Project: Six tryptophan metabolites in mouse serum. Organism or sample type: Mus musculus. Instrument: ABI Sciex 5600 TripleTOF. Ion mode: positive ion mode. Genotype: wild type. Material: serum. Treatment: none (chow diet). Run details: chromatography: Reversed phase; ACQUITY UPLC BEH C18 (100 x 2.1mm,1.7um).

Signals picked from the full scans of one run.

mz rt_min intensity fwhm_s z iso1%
69.993 12.91 2.5e2 62 - -
562.349 12.95 1.8e3 18 - -
831.557 12.95 9.8e2 26 - -
500.303 12.95 9.0e2 16 - -
265.180 12.95 8.8e2 26 - -
844.523 12.95 8.3e2 10 - -
563.359 12.95 7.6e2 18 - -
98.961 12.95 2.9e2 60 - -
490.292 12.99 1.5e3 16 - -
534.320 12.99 1.3e3 8 - -
83.997 12.99 7.4e2 93 - -
195.138 12.99 7.1e2 18 - -
430.249 12.99 5.6e2 21 - -
886.509 12.99 4.8e2 16 - -
436.253 12.99 4.3e2 13 - -
411.265 12.99 4.2e2 36 - -
836.032 12.99 3.2e2 13 - -
433.753 12.99 3.2e2 18 - -
381.226 13.04 1.2e3 10 - -
896.536 13.04 1.1e3 21 - -
522.353 13.04 1.0e3 18 - -
353.247 13.04 6.0e2 18 - -
421.252 13.08 5.4e2 26 - -
356.292 13.08 5.3e2 18 - -
606.396 13.08 4.7e2 21 - -
84.994 13.08 4.1e2 34 - -
311.221 13.08 3.8e2 44 - -
588.365 13.12 2.1e3 13 - -
195.102 13.12 2.0e3 18 - -
167.070 13.12 1.8e3 8 - -
380.256 13.12 5.6e2 13 - -
516.309 13.17 1.9e3 16 - -
827.538 13.17 1.1e3 13 - -
695.454 13.17 1.1e3 18 - -
739.480 13.17 9.6e2 13 - -
826.534 13.17 8.9e2 16 - -
776.581 13.17 7.6e2 13 - -
810.514 13.17 6.7e2 23 - -
703.435 13.17 5.3e2 13 - -
651.428 13.21 2.2e3 10 - -
431.749 13.21 2.2e3 57 - -
818.565 13.21 1.5e3 28 - -
879.573 13.21 9.7e2 26 - -
342.279 13.21 8.5e2 23 - -
319.188 13.21 5.0e2 16 - -
536.334 13.25 2.1e3 8 - -
422.761 13.25 1.6e3 60 2 82
385.168 13.25 1.4e3 49 - -
607.401 13.25 1.3e3 13 - -
430.376 13.25 1.1e3 39 - -
387.164 13.25 1.1e3 21 - -
293.208 13.25 9.1e2 18 - -
755.535 13.25 8.8e2 21 - -
821.529 13.25 7.8e2 10 - -
891.817 13.30 1.5e3 26 - -
563.376 13.30 1.5e3 10 - -
420.250 13.30 1.3e3 21 2 83
249.184 13.30 1.1e3 26 - -
307.188 13.30 9.3e2 23 - -
835.028 13.30 8.6e2 26 - -
929.478 13.30 7.5e2 23 - -
729.591 13.34 2.0e3 49 1 63
432.250 13.34 1.7e3 60 - -
844.536 13.34 1.0e3 21 - -
494.360 13.34 9.7e2 10 - -
517.846 13.34 8.8e2 16 - -
681.919 13.34 7.9e2 21 - -
124.964 13.34 7.9e2 78 - -
803.998 13.38 1.4e3 34 - -
813.541 13.38 1.3e3 21 - -
451.805 13.38 8.1e2 10 - -
819.573 13.38 6.5e2 21 - -
797.523 13.43 2.0e3 18 - -
841.548 13.43 1.9e3 18 - -
740.434 13.43 1.6e3 16 - -
293.212 13.43 1.5e3 16 - -
613.405 13.43 9.7e2 10 - -
824.535 13.43 9.0e2 39 - -
730.536 13.47 2.2e3 34 1 52
701.558 13.47 2.2e3 36 1 39
794.565 13.47 2.1e3 36 - -
611.738 13.47 1.6e3 8 - -
760.575 13.47 1.5e3 28 - -
866.588 13.47 1.2e3 44 - -
299.296 13.47 1.2e3 65 - -
710.469 13.51 2.0e3 16 - -
479.331 13.51 1.9e3 23 - -
571.355 13.51 1.5e3 23 - -
835.591 13.51 1.4e3 34 - -
872.558 13.51 1.4e3 16 - -
816.553 13.51 1.3e3 34 - -
835.533 13.51 1.3e3 13 - -
775.570 13.51 1.2e3 28 - -
529.311 13.51 1.1e3 23 - -
525.283 13.51 8.7e2 13 - -
356.294 13.51 8.5e2 18 - -
546.865 13.56 2.1e3 10 - -
769.555 13.56 2.1e3 21 - -
496.375 13.56 2.0e3 13 - -
879.569 13.56 1.8e3 13 - -
734.563 13.56 1.7e3 28 - -
566.455 13.56 1.7e3 13 - -
755.546 13.56 1.5e3 34 - -
815.810 13.56 1.5e3 73 - -
802.540 13.56 1.4e3 28 - -
568.878 13.56 1.4e3 13 - -
742.568 13.56 1.4e3 21 - -
432.749 13.56 1.4e3 47 - -
250.178 13.56 1.3e3 16 - -
786.507 13.56 1.3e3 18 1 75
549.343 13.56 1.3e3 16 - -
857.592 13.56 1.1e3 28 - -
892.589 13.56 8.6e2 18 - -
728.516 13.56 7.5e2 31 - -
688.426 13.60 1.5e3 10 - -
686.446 13.60 1.4e3 16 - -
786.579 13.60 1.2e3 34 - -
834.532 13.60 1.2e3 31 - -
771.564 13.60 1.2e3 31 - -
810.531 13.60 1.2e3 21 - -
390.269 13.60 7.6e2 31 - -
641.924 13.64 1.9e3 16 - -
371.259 13.64 1.9e3 47 - -
623.503 13.64 1.3e3 26 - -
894.632 13.64 1.3e3 13 - -
400.765 13.64 9.1e2 41 - -
577.390 13.69 1.8e3 16 - -
620.412 13.69 1.8e3 16 - -
418.751 13.69 9.2e2 23 - -
846.549 13.73 1.8e3 28 - -
608.912 13.73 9.8e2 16 - -
531.863 13.77 1.2e3 18 - -
578.399 13.77 1.2e3 13 - -
934.522 13.99 1.8e3 21 - -
397.381 13.99 1.4e3 28 - -
734.564 14.03 2.0e3 18 - -
730.534 14.03 1.6e3 21 - -
890.758 14.03 1.4e3 21 - -
702.445 14.07 1.4e3 13 - -
810.527 14.16 1.9e3 16 - -
430.374 14.16 1.1e3 18 - -
667.458 14.20 1.9e3 13 - -
852.551 14.20 1.7e3 21 - -
741.521 14.20 1.6e3 26 - -
527.876 14.20 1.3e3 13 - -
902.531 14.20 1.2e3 13 - -
636.420 14.25 1.8e3 21 - -
817.583 14.25 1.4e3 10 - -
737.497 14.29 2.2e3 18 - -
822.568 14.29 2.1e3 21 - -
592.377 14.42 1.8e3 18 - -
581.387 14.46 2.0e3 16 - -
614.393 14.46 2.0e3 16 - -
662.944 14.51 1.8e3 13 - -
545.877 14.51 1.6e3 26 - -
624.284 14.59 2.0e3 13 - -
640.938 14.59 1.7e3 26 - -
798.570 14.63 1.9e3 16 - -
783.404 14.63 1.8e3 28 - -
621.925 14.63 1.8e3 18 - -
663.443 14.63 1.7e3 21 - -
402.266 14.63 1.2e3 18 - -
867.650 14.68 2.0e3 8 - -
890.765 14.68 2.0e3 49 - -
493.334 14.72 2.2e3 16 - -
523.865 14.72 1.1e3 18 - -
610.410 14.76 2.1e3 8 - -
787.513 14.76 2.0e3 13 - -
735.995 14.76 1.8e3 16 - -
621.399 14.76 1.7e3 23 - -
284.294 14.81 1.8e3 16 - -
618.922 14.81 1.7e3 23 2 80
852.543 14.81 1.5e3 21 - -
892.592 14.81 1.1e3 16 - -
786.507 14.85 2.1e3 13 - -
713.979 14.85 1.8e3 26 2 97
738.470 14.85 1.5e3 21 - -
867.633 14.85 1.4e3 13 - -
804.036 14.85 1.3e3 18 - -
834.544 14.85 7.2e2 18 - -
780.050 14.89 2.0e3 26 - -
674.437 14.89 1.9e3 21 - -
669.958 14.89 1.7e3 21 - -
822.531 14.89 1.5e3 16 - -
820.518 14.89 1.2e3 28 - -
694.441 14.94 2.2e3 18 2 92
717.461 14.94 1.5e3 18 - -
850.553 14.94 1.4e3 34 - -
666.435 14.94 1.4e3 18 - -
878.531 14.94 1.3e3 18 - -
848.556 14.98 2.0e3 18 - -
588.396 14.98 2.0e3 8 - -
546.348 14.98 1.8e3 13 - -
661.442 14.98 1.6e3 13 - -
471.324 14.98 1.2e3 23 - -
766.585 14.98 9.9e2 21 - -
820.584 15.02 1.9e3 23 - -
824.567 15.02 1.6e3 31 - -
124.964 15.02 1.1e3 78 - -
857.598 15.07 1.9e3 18 - -
863.410 15.07 1.7e3 39 - -
889.698 15.07 1.6e3 18 - -
820.533 15.07 9.7e2 18 - -
83.996 15.11 1.1e3 67 - -
384.204 15.15 2.1e3 16 - -
856.581 15.15 1.9e3 67 - -
319.163 15.15 1.6e3 36 - -
213.185 15.15 1.2e3 13 - -
802.044 15.20 2.0e3 36 - -
765.014 15.20 1.8e3 13 - -
904.474 15.20 1.2e3 10 - -
855.561 15.24 2.1e3 41 - -
962.564 15.24 1.9e3 28 - -
647.939 15.24 1.9e3 31 - -
487.297 15.24 1.5e3 34 - -
721.492 15.28 1.2e3 18 - -
625.932 15.33 1.9e3 21 - -
745.570 15.37 1.8e3 41 - -
699.468 15.37 1.6e3 31 - -
794.071 15.37 1.6e3 16 - -
816.588 15.41 2.1e3 23 - -
787.600 15.41 1.6e3 28 - -
661.532 15.41 9.2e2 23 - -
798.552 15.41 8.0e2 23 - -
826.557 15.45 2.1e3 21 - -
680.427 15.50 2.1e3 13 - -
846.535 15.54 2.0e3 28 - -
823.039 15.54 1.9e3 34 - -
508.374 15.54 1.6e3 31 - -
752.523 15.54 1.6e3 26 - -
418.251 15.54 1.4e3 28 - -
863.556 15.54 1.1e3 31 - -
689.565 15.58 2.1e3 10 - -
869.550 15.58 1.8e3 16 - -
730.543 15.58 1.2e3 21 - -
363.163 15.63 1.7e3 34 - -
604.409 15.63 1.3e3 23 - -
429.319 15.67 2.1e3 10 - -
431.751 15.67 1.9e3 16 - -
432.747 15.67 1.4e3 16 - -
385.290 15.71 2.2e3 10 - -
774.521 15.71 2.0e3 16 - -
824.556 15.71 2.0e3 21 - -
875.575 15.71 1.9e3 18 - -
706.596 15.71 1.9e3 23 - -
570.277 15.71 1.6e3 36 - -
357.299 15.71 1.6e3 28 - -
362.169 15.71 1.5e3 41 - -
473.348 15.71 1.4e3 16 - -
782.492 15.71 1.2e3 16 - -
741.524 15.76 1.9e3 18 - -
502.328 15.76 1.9e3 21 - -
430.746 15.76 1.4e3 13 - -
858.580 15.76 1.1e3 13 - -
312.160 15.93 1.9e3 10 - -
668.426 15.97 7.7e2 13 - -
718.594 16.02 1.6e3 26 - -
469.365 16.06 1.7e3 36 - -
634.416 16.06 1.3e3 18 - -
905.480 16.06 9.7e2 21 - -
795.578 16.10 1.9e3 18 - -
767.536 16.10 1.7e3 34 - -
421.249 16.10 1.6e3 41 - -
546.283 16.10 1.5e3 16 - -
849.562 16.10 1.4e3 21 - -
431.745 16.10 1.4e3 34 - -
694.439 16.15 1.9e3 18 - -
891.810 16.15 1.6e3 16 - -
903.541 16.15 1.0e3 16 - -
664.429 16.15 1.0e3 21 - -
357.804 16.15 1.0e3 26 - -
430.248 16.15 7.9e2 34 - -
431.246 16.15 5.9e2 26 - -
293.283 16.19 1.4e3 21 - -
810.020 16.19 1.3e3 18 - -
367.335 16.19 9.8e2 54 - -
725.561 16.19 9.6e2 28 - -
807.653 16.19 6.6e2 21 - -
803.540 16.23 2.0e3 44 - -
706.589 16.23 1.8e3 13 - -
419.249 16.23 1.7e3 52 - -
799.569 16.23 1.3e3 21 - -
782.656 16.23 1.3e3 23 - -
309.129 16.23 8.8e2 36 - -
904.473 16.27 2.0e3 13 - -
502.330 16.27 1.9e3 21 - -
780.083 16.27 1.8e3 23 - -
357.301 16.27 1.5e3 44 - -
844.531 16.27 1.2e3 23 - -
753.584 16.27 1.0e3 36 - -
68.011 16.27 5.6e2 10 - -
711.542 16.32 2.1e3 28 - -
509.281 16.32 2.1e3 52 - -
821.525 16.32 1.8e3 36 - -
820.537 16.32 1.8e3 23 - -
691.565 16.32 1.5e3 36 - -
878.543 16.32 1.5e3 23 - -
803.603 16.32 1.4e3 16 - -
930.568 16.32 1.4e3 62 - -
497.344 16.32 1.1e3 41 - -
868.524 16.32 8.7e2 23 - -
792.552 16.36 1.8e3 54 - -
858.589 16.36 1.7e3 52 - -
423.258 16.36 1.2e3 26 - -
319.159 16.36 1.2e3 23 - -
781.101 16.36 1.2e3 26 - -
902.538 16.36 1.2e3 23 - -
309.277 16.36 1.1e3 21 - -
397.183 16.36 1.1e3 54 - -
648.425 16.36 1.1e3 73 - -
126.961 16.36 9.0e2 85 - -
431.378 16.36 8.5e2 21 - -
681.444 16.36 8.5e2 28 - -
817.051 16.40 1.7e3 44 - -
568.338 16.40 1.1e3 23 - -
509.275 16.40 7.4e2 18 - -
821.577 16.40 5.7e2 26 - -
813.542 16.45 2.1e3 31 - -
872.559 16.45 1.8e3 70 - -
795.572 16.45 1.5e3 41 - -
800.578 16.45 1.3e3 16 - -
817.573 16.45 1.3e3 13 - -
487.296 16.45 1.2e3 52 - -
701.572 16.45 1.1e3 28 - -
825.581 16.45 9.0e2 23 - -
559.471 16.45 7.7e2 28 - -
430.376 16.49 2.0e3 96 - -
801.538 16.49 1.8e3 31 - -
634.412 16.49 1.2e3 18 - -
838.161 16.49 9.6e2 75 - -
840.576 16.49 9.0e2 31 - -
781.061 16.49 8.9e2 26 - -
820.592 16.49 8.8e2 44 - -
687.439 16.49 8.2e2 18 - -
870.548 16.53 1.9e3 49 - -
351.288 16.53 1.8e3 13 - -
905.479 16.53 1.1e3 31 - -
792.039 16.53 1.0e3 13 - -
849.567 16.58 1.2e3 34 - -
796.511 16.58 1.1e3 34 - -
768.544 16.58 8.5e2 18 - -
893.587 16.58 7.6e2 26 - -
788.529 16.62 1.9e3 65 - -
608.396 16.62 1.5e3 18 - -
702.469 16.62 1.2e3 23 - -
822.024 16.62 1.2e3 13 - -
786.521 16.62 8.4e2 62 - -
929.552 16.62 6.7e2 16 - -
738.502 16.66 1.5e3 16 - -
609.394 16.66 1.3e3 13 2 106
560.367 16.66 1.3e3 16 - -
544.339 16.66 9.1e2 31 - -
606.447 16.66 8.0e2 10 - -
337.169 16.66 7.2e2 18 - -
799.529 16.66 6.3e2 13 - -
868.533 16.71 1.8e3 23 1 87
766.571 16.71 1.6e3 54 - -
797.519 16.71 1.2e3 47 - -
411.263 16.71 9.9e2 21 - -
776.518 16.75 1.9e3 28 1 61
743.578 16.75 1.4e3 39 - -
804.014 16.75 1.3e3 34 - -
722.557 16.75 1.2e3 36 - -
755.580 16.75 1.1e3 73 - -
705.589 16.75 1.0e3 23 - -
768.534 16.75 9.8e2 23 - -
931.570 16.75 8.4e2 16 - -
487.361 16.79 2.1e3 21 - -
802.597 16.79 1.7e3 28 - -
793.558 16.79 1.5e3 18 - -
835.530 16.79 1.4e3 21 - -
815.563 16.79 1.3e3 41 - -
795.534 16.79 9.5e2 13 - -
319.164 16.79 8.1e2 39 - -
68.012 16.79 6.4e2 78 - -
733.600 16.84 2.2e3 41 - -
343.263 16.84 1.8e3 16 - -
482.403 16.84 1.3e3 21 - -
928.472 16.84 1.3e3 13 - -
721.586 16.84 1.2e3 18 - -
599.501 16.84 1.1e3 26 - -
488.364 16.84 1.1e3 18 - -
352.322 16.84 1.1e3 10 - -
800.585 16.84 9.2e2 26 - -
575.412 16.84 9.2e2 16 - -
835.034 16.84 8.2e2 36 - -
752.497 16.84 7.8e2 26 - -
792.695 16.84 5.0e2 31 - -
359.317 16.88 1.5e3 16 - -
496.339 16.88 1.5e3 54 - -
532.354 16.88 1.2e3 18 - -
504.342 16.88 1.0e3 39 - -
841.554 16.88 7.1e2 21 - -
521.344 16.88 6.4e2 23 - -
848.558 16.92 1.3e3 13 1 65
341.304 16.92 9.5e2 13 - -
708.477 16.92 8.9e2 13 - -
466.406 16.92 8.8e2 16 - -
406.742 16.92 8.8e2 16 - -
438.378 16.97 1.4e3 21 1 47
